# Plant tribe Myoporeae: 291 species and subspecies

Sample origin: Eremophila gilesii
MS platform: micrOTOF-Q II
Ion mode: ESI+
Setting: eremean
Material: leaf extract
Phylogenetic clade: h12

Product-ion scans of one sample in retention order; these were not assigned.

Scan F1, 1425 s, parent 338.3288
# > 50 %
83.087 97.101 69.070 81.070
# 10–50 %
95.086 100.076 128.106 114.091 111.079 111.115 85.100 135.114 107.085 71.087 109.102 97.067 149.133 86.059 121.104 139.113 67.054 93.069 177.165 125.103 125.135 86.100 84.086 163.145

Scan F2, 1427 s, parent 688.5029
# > 50 %
671.485 672.490
# 10–50 %
673.495 307.264 639.496 639.450 640.470 653.506 365.228 289.248
# ≤ 10 %
271.245 308.259 671.664 347.224 95.083 334.250 287.199 339.270 674.516 654.474 233.187 315.264 621.430 211.070 333.244

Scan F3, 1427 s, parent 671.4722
# > 50 %
307.265
# 10–50 %
315.199 289.249 347.222 639.452 271.244 308.266 333.209 349.241 316.193 348.224 109.102
# ≤ 10 %
325.276 621.454 297.182 95.087 123.120 147.118 175.146 640.463 259.242 287.200 177.164 329.209 193.158 279.175 219.132 149.128

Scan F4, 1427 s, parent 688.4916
# > 50 %
671.487 672.493
# 10–50 %
307.264 673.497 347.229 639.442
# ≤ 10 %
671.688 297.174 289.243 315.192 308.266 271.237 333.199 640.489 673.665 157.123 674.491 348.222 349.242 666.703 653.465 215.173 187.148 621.475 201.166 319.279 121.105 319.220

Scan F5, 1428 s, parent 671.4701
# > 50 %
307.264 315.196
# 10–50 %
347.224 289.253 639.464 271.243 308.275 333.208 289.215 621.456 316.202 640.476 348.217 622.450 149.130 95.088 365.248 135.113 163.144 349.241
# ≤ 10 %
329.204 317.214 325.280 290.260 297.188 119.083 147.115 331.229

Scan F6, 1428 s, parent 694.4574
# > 50 %
694.467
# ≤ 10 %
289.274 305.266 419.323 487.323

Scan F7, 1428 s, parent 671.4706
# > 50 %
307.263 315.197
# 10–50 %
347.219 308.268 271.240 639.464 289.246 348.224 316.204 640.466 123.111 287.198 297.183 333.209 290.258 621.452
# ≤ 10 %
135.119 149.132 365.230 107.085 349.240 215.184 329.216 653.488 317.202 109.101 121.102 173.129

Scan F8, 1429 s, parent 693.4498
# > 50 %
674.533 337.236 675.527 223.097 383.212

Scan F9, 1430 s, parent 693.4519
# > 50 %
674.516 203.166 201.159 319.221

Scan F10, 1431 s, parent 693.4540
# > 50 %
691.659 372.333 195.156 339.280 691.470 121.105 254.184 680.066

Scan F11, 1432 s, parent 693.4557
# > 50 %
339.249 340.252 298.152

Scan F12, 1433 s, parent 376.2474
# > 50 %
302.194 293.183
# 10–50 %
209.120 292.201 303.219 275.168 274.229 294.184

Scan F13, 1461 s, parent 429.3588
# > 50 %
411.360 155.108 412.392 393.356 109.098
# 10–50 %
121.103 233.156 173.127 111.127 98.117 290.243 221.236 95.086 163.115 286.231 394.349 123.114 71.046 175.112

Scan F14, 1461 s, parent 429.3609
# > 50 %
411.350 109.104 155.113 81.072
# 10–50 %
159.115 95.083 175.117 393.332 67.052 57.072 313.352 289.239 229.157 93.068 156.137 177.124 105.071 125.131 135.114 161.130 163.157 107.085 177.176 369.313 231.215 166.076 412.454 85.105

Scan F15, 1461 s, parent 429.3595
# > 50 %
411.354 95.085
# 10–50 %
393.348 109.102 159.119 163.123 175.106 177.124 81.066 157.103 97.101 123.113 155.110 151.144 191.173 149.127 350.286 175.152 160.120 173.125 93.068 203.103 134.098 145.101 271.196 213.165 289.234

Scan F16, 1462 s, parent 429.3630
# > 50 %
411.372 109.103 175.114 95.083
# 10–50 %
412.358 97.098 111.116 155.109 83.086 107.080 81.069 393.364 394.349 161.138 157.102 71.087 303.279 175.148 229.216 213.173 219.162 295.352 225.161 161.099 253.194 110.142 125.061 177.126

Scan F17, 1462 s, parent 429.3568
# > 50 %
411.358
# 10–50 %
175.109 81.072 95.085 109.101 394.355 137.136 107.088 155.105 412.364 257.285 126.107 285.254 412.436 113.135 163.109 71.097 215.138 173.132 97.102 125.057 393.359 182.124 215.206 143.079 235.251 189.164 201.139

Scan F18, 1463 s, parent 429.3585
# > 50 %
95.086 411.358 155.104 81.070 159.118
# 10–50 %
83.085 253.198 149.146 393.354 69.072 412.401 201.124 149.093 163.162 137.129 412.358 133.099 175.110 176.116 136.116 394.421 107.091 109.097 276.313 71.086 267.888 125.059 394.378

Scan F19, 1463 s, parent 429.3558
# > 50 %
411.358
# 10–50 %
95.087 81.069 393.358 159.118 163.118 109.105 157.112 119.085 107.089 69.067 155.105 239.177 175.111 121.064 257.292 412.360 313.256 133.100 221.249 71.084 269.298 185.172 253.200 83.087 123.119 97.101 111.119

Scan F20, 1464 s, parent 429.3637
# > 50 %
411.361 412.363 393.356 81.070 175.111 109.098 111.117
# 10–50 %
123.118 155.105 107.086 83.090 135.114 159.115 69.067 133.101 412.415 165.091 137.129 71.089 281.230 95.083 271.955 157.102 149.130 253.200

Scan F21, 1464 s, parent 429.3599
# > 50 %
411.364 81.068 175.113 393.355 69.069
# 10–50 %
412.365 161.130 95.093 97.104 394.364 107.086 171.117 109.102 121.106 147.116 185.138 313.285 135.143 71.088 155.105 393.421 271.248 133.104 163.118 267.239

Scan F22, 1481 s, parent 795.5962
# > 50 %
777.599 778.603
# 10–50 %
779.605 732.585 733.593 759.570 731.588 734.674 759.651
# ≤ 10 %
777.803 543.437 778.836 449.458 557.459 203.185 731.703 143.101 795.608 735.735 325.265 501.402 531.467 713.553 529.406

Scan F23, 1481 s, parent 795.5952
# > 50 %
777.603 778.602
# 10–50 %
779.607 733.612 759.586
# ≤ 10 %
271.236 731.599 760.575 307.311 734.607 543.450 761.616 557.470 759.717 289.247 187.148 303.275 109.105 309.260 541.420 175.146 307.260 539.453 735.616 777.890 453.332 684.036

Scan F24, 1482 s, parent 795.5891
# > 50 %
777.601 778.602
# 10–50 %
733.608 731.582 778.701 779.610 734.642
# ≤ 10 %
759.591 760.591 759.711 177.163 307.267 543.448 271.253 544.492 453.324 163.148 543.516 425.311 732.616 777.860 123.096 407.336 714.545 777.925 343.262 637.675 780.577

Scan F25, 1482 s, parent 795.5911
# > 50 %
777.604
# 10–50 %
778.615 759.587 779.611
# ≤ 10 %
731.610 733.607 543.423 203.180 734.616 325.267 557.461 307.264 471.338 760.563 177.185 271.240 779.710 453.337 732.617 732.538 217.175 718.798 259.242 289.249 425.312 407.345 555.471 761.606

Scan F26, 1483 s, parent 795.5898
# > 50 %
777.606 778.606
# 10–50 %
759.597 731.603 779.603 733.592 732.603
# ≤ 10 %
760.606 759.690 734.623 407.331 543.442 307.263 271.242 435.357 795.592 325.281 177.155 453.362 542.436 425.354 555.476 289.247 530.458 557.452 141.086 203.179 741.858

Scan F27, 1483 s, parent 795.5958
# > 50 %
777.598 778.597
# 10–50 %
759.587 733.615 731.590 779.602 734.622 307.257
# ≤ 10 %
760.615 543.441 732.599 558.459 325.270 307.306 557.448 733.733 203.181 557.513 732.651 777.820 289.257 735.637 308.266 760.704 343.259 654.611 731.726 665.587

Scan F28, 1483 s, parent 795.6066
# > 50 %
777.596 778.602
# 10–50 %
731.602 779.623 733.606 759.592
# ≤ 10 %
203.185 732.589 543.429 271.248 734.652 163.149 760.598 307.258 410.356 761.636 425.423 543.585 558.455 283.237 557.488 780.623 272.249 123.118 409.342 557.595 201.141 614.854

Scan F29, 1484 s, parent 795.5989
# > 50 %
777.602 778.603
# 10–50 %
779.597 759.590 731.590 307.249
# ≤ 10 %
732.587 557.467 731.673 733.607 760.607 734.632 203.176 733.662 289.256 307.292 331.981 777.820 177.165 715.596 325.289 781.416 517.847 435.392 260.237

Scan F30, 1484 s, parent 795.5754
# > 50 %
777.597 778.599
# 10–50 %
731.621 733.616 731.570 759.584 779.613 308.278
# ≤ 10 %
543.425 732.608 760.589 734.615 780.663 529.428 252.285 307.265 325.272 555.533 407.324 660.613 289.254 781.761 513.429 779.808 760.815

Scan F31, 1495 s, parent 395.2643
# > 50 %
376.259 377.262
# 10–50 %
303.232 378.271
# ≤ 10 %
107.085 119.082 378.316 95.085 267.194 97.063 159.116 145.101 149.128 225.157 177.156

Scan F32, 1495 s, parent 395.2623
# > 50 %
376.260
# 10–50 %
377.260 303.295 123.116
# ≤ 10 %
303.230 302.195 378.257 119.086 109.099 177.125 304.237 187.150

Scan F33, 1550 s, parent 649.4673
# > 50 %
355.269 223.160 305.276

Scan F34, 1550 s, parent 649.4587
# > 50 %
245.189 343.266

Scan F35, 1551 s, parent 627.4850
# > 50 %
307.264 303.229 627.493
# 10–50 %
285.227 289.251 308.269 304.231 201.168 149.133 271.253 325.263 219.171 181.122 135.116 267.216 161.132 147.124 95.088
# ≤ 10 %
257.227 259.244 137.130 173.135 321.244 123.123 119.085 175.152 81.073 109.099

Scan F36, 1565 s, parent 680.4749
# > 50 %
663.448
# 10–50 %
664.456 607.397 608.396 663.599 665.448
# ≤ 10 %
551.346 552.330 559.913
